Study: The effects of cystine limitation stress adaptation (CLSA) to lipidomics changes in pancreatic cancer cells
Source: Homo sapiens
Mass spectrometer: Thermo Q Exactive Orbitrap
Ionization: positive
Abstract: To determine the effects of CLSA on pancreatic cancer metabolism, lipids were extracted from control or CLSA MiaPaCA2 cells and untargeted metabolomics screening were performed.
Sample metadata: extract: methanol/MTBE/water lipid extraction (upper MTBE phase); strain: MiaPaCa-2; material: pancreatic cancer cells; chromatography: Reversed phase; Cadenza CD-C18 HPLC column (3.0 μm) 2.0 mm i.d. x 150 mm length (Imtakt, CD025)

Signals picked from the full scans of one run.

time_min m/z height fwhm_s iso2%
2.02 290.1962 7.7e6 16 -
2.02 213.1486 7.2e6 13 -
2.02 244.1908 7.1e6 19 -
2.02 288.2169 7.1e6 16 -
2.02 274.2013 6.8e6 13 -
2.02 326.2537 6.6e6 13 -
2.02 300.2169 6.3e6 16 -
2.02 260.1857 6.1e6 19 -
2.07 239.1278 4.4e7 16 -
2.07 163.0754 1.9e7 16 -
2.07 256.1543 1.2e7 16 -
2.07 284.1857 1.2e7 12 -
2.07 261.1097 1.2e7 16 -
2.07 272.2220 6.3e6 41 -
2.13 404.2068 2.6e7 12 -
2.13 488.3009 1.2e7 16 -
2.13 340.2482 1.2e7 12 -
2.17 393.2860 9.6e7 12 -
2.17 477.3801 8.4e7 12 5
2.17 257.1284 6.8e7 12 -
2.17 463.3643 3.9e7 12 -
2.17 376.2592 1.0e7 12 -
2.17 435.3331 9.4e6 12 -
2.17 449.3487 8.1e6 12 -
2.22 191.1642 2.3e7 12 -
2.22 432.2382 9.1e6 19 6
2.22 208.1908 8.3e6 12 -
2.39 404.2194 6.9e6 13 -
2.39 270.3155 6.5e6 13 -
2.44 316.2482 1.1e7 25 -
2.44 313.3212 6.7e6 13 -
2.50 354.2849 2.9e7 13 -
2.50 299.1755 9.0e6 12 -
2.55 244.2272 1.8e7 16 -
2.55 209.1901 1.6e7 15 -
2.55 191.1795 1.0e7 16 -
2.55 200.2374 9.4e6 15 -
2.55 153.1274 6.1e6 12 -
2.60 304.2999 6.6e8 17 2
2.64 360.1806 1.9e7 16 -
2.64 343.1540 6.0e6 16 -
2.70 444.2747 7.3e6 16 -
2.72 270.1490 6.0e6 10 -
2.77 313.1434 1.7e7 12 -
2.77 215.1643 1.1e7 12 -
2.81 414.2641 1.5e7 12 -
2.81 796.5420 8.4e6 15 -
2.86 708.4895 2.1e7 15 11
2.86 752.5157 1.6e7 13 9
2.90 664.4634 3.0e7 18 10
2.90 368.2925 1.1e7 13 -
2.94 267.1720 1.7e7 13 -
2.99 620.4372 4.0e7 18 10
2.99 324.2170 2.6e7 18 -
2.99 574.3379 1.9e7 12 -
2.99 399.2508 7.8e6 15 -
3.03 279.1591 8.2e8 15 2
3.03 149.0234 2.1e8 15 -
3.03 380.2796 1.8e8 18 3
3.03 532.3849 7.5e7 15 6
3.03 338.2326 6.7e7 15 3
3.03 576.4110 6.2e7 15 7
3.03 366.2640 6.2e7 18 4
3.03 352.2483 4.9e7 18 -
3.03 205.0861 3.8e7 15 -
3.03 301.1410 2.3e7 12 -
3.03 209.0810 1.6e7 12 -
3.03 317.1150 1.4e7 12 -
3.03 579.2932 8.7e6 12 -
3.03 191.0704 7.2e6 15 -
3.03 493.3139 6.7e6 10 -
3.03 296.1855 6.3e6 12 -
3.07 488.3586 8.1e7 16 5
3.11 444.3322 6.2e7 14 5
3.16 400.3060 3.2e7 15 3
3.23 356.2796 1.3e7 13 -
3.37 526.2934 6.2e6 18 -
3.47 332.3311 3.2e8 19 3
3.58 502.2931 8.5e6 26 -
4.51 400.3423 9.7e6 16 -
4.63 654.3321 5.2e7 21 8
4.63 738.4260 1.6e7 21 -
4.63 522.3556 6.4e6 15 -
4.63 696.3793 6.3e6 21 11
4.66 426.3578 7.8e6 18 -
4.85 496.3401 2.7e7 16 5
5.03 522.3557 8.6e6 16 6
5.03 304.3000 7.8e6 11 -
5.24 360.3625 6.1e6 19 -
5.54 480.3450 6.8e6 15 -
5.91 482.3608 1.3e7 16 5
7.96 524.3713 6.7e6 19 -
7.99 406.2531 2.5e7 20 8
9.72 902.3946 8.0e6 18 18
10.36 284.2947 2.2e7 14 -
10.36 385.4152 8.7e6 14 -
10.62 310.3104 7.5e6 15 -
10.78 339.2871 6.3e6 12 -
11.17 310.3104 6.2e6 15 -
11.20 492.4049 2.4e8 14 6
11.20 478.3893 1.0e8 14 7
11.20 450.3578 8.0e7 14 5
11.20 464.3737 6.3e7 14 6
11.20 449.3374 8.8e6 14 -
11.23 391.2842 6.0e8 12 4
11.23 798.5878 4.8e7 10 16
11.23 149.0233 3.9e7 12 -
11.23 803.5433 1.6e7 12 12
11.23 408.3109 1.0e7 12 -
11.23 413.2661 9.7e6 16 -
11.28 436.3422 1.7e7 14 -
11.42 144.1747 6.3e6 38 -
11.47 472.4363 4.0e7 11 5
11.47 388.3421 3.3e7 11 -
11.47 371.3156 1.7e7 11 -
11.47 430.3893 1.6e7 11 -
11.47 458.4205 1.6e7 11 -
11.47 444.4049 1.3e7 11 -
11.56 312.3260 6.2e6 13 -
11.94 381.2974 5.9e7 13 3
11.98 376.3422 6.8e7 13 3
11.98 401.3414 2.5e7 13 -
11.98 739.6060 2.0e7 13 -
11.98 359.3156 1.5e7 13 -
11.98 397.2716 6.4e6 13 -
12.48 144.1748 6.4e6 49 -
12.80 144.1748 6.9e6 15 -
13.02 144.1748 6.2e6 8 -
13.09 494.3609 6.9e6 11 -
13.16 144.1748 6.6e6 14 -
13.24 520.4365 1.9e7 57 7
13.24 506.4208 7.0e6 61 -
13.24 478.3893 6.4e6 63 7
13.32 312.3260 4.4e7 9 -
13.32 413.4466 2.2e7 9 3
13.32 399.4310 1.4e7 9 -
13.56 419.3157 1.9e7 14 -
13.61 360.3236 1.0e7 9 -
13.61 585.2405 9.7e6 11 -
13.67 338.3417 7.4e7 11 3
13.67 355.3683 1.6e7 11 -
13.67 675.6763 8.0e6 9 -
13.71 439.4624 1.2e7 11 -
14.09 340.3575 1.0e7 10 -
14.09 736.5126 8.4e6 13 -
14.78 144.1748 7.6e6 98 -
15.10 548.5035 8.6e6 8 -
15.15 548.4681 1.2e7 12 -
15.15 429.3729 1.1e7 12 -
15.15 447.3471 7.2e6 12 -
15.24 776.5801 1.7e7 11 11
15.28 144.1748 7.7e6 12 -
15.50 394.3469 1.4e8 13 5
15.50 878.5694 1.2e7 10 -
15.50 144.1747 7.5e6 12 -
15.50 778.5382 6.5e6 12 17
15.64 613.2719 1.9e7 12 -
15.79 754.5382 1.0e7 14 13
15.83 186.2218 4.4e7 451 -
15.88 144.1748 7.9e6 33 -
16.02 854.5697 3.1e7 13 16
16.06 804.5541 6.6e7 16 14
16.11 778.5384 1.8e7 18 -
16.11 880.5854 1.7e7 10 18
16.24 750.5647 1.3e7 12 -
16.39 383.3310 1.3e7 12 -
16.50 830.5697 3.8e7 18 17
16.50 144.1748 7.5e6 70 -
16.54 762.5071 9.3e6 13 -
16.63 678.5071 2.1e8 9 10
16.63 675.5438 1.2e8 11 10
16.63 754.5383 3.8e7 9 11
16.63 856.5854 3.1e7 9 18
16.69 704.5227 3.2e8 11 11
16.69 780.5540 8.5e7 15 15
16.69 882.6006 6.9e6 10 -
16.75 730.5383 4.2e8 10 11
16.81 701.5594 1.6e8 10 11
16.88 536.1656 9.9e6 11 -
16.99 806.5695 7.0e7 30 13
16.99 818.5695 1.3e7 15 16
17.04 832.5851 3.2e7 10 17
17.04 792.5537 1.1e7 17 -
17.07 756.5538 3.4e8 9 13
17.07 738.5072 2.8e7 9 13
17.14 688.4915 1.6e7 14 9
17.25 882.6008 9.0e6 13 -
17.30 780.5539 1.1e8 16 -
17.40 782.5694 1.4e8 19 15
17.40 858.6008 1.2e7 11 16
17.40 677.5595 6.9e6 11 -
17.44 714.5074 9.7e6 14 -
17.49 641.3031 8.2e7 11 -
17.49 902.5756 5.2e7 14 17
17.54 794.5695 2.4e7 13 16
17.54 876.5600 2.0e7 13 -
17.54 768.5538 1.7e7 10 -
17.54 852.5598 1.7e7 16 -
17.58 692.5227 1.0e8 10 10
17.58 820.5851 1.1e7 16 12
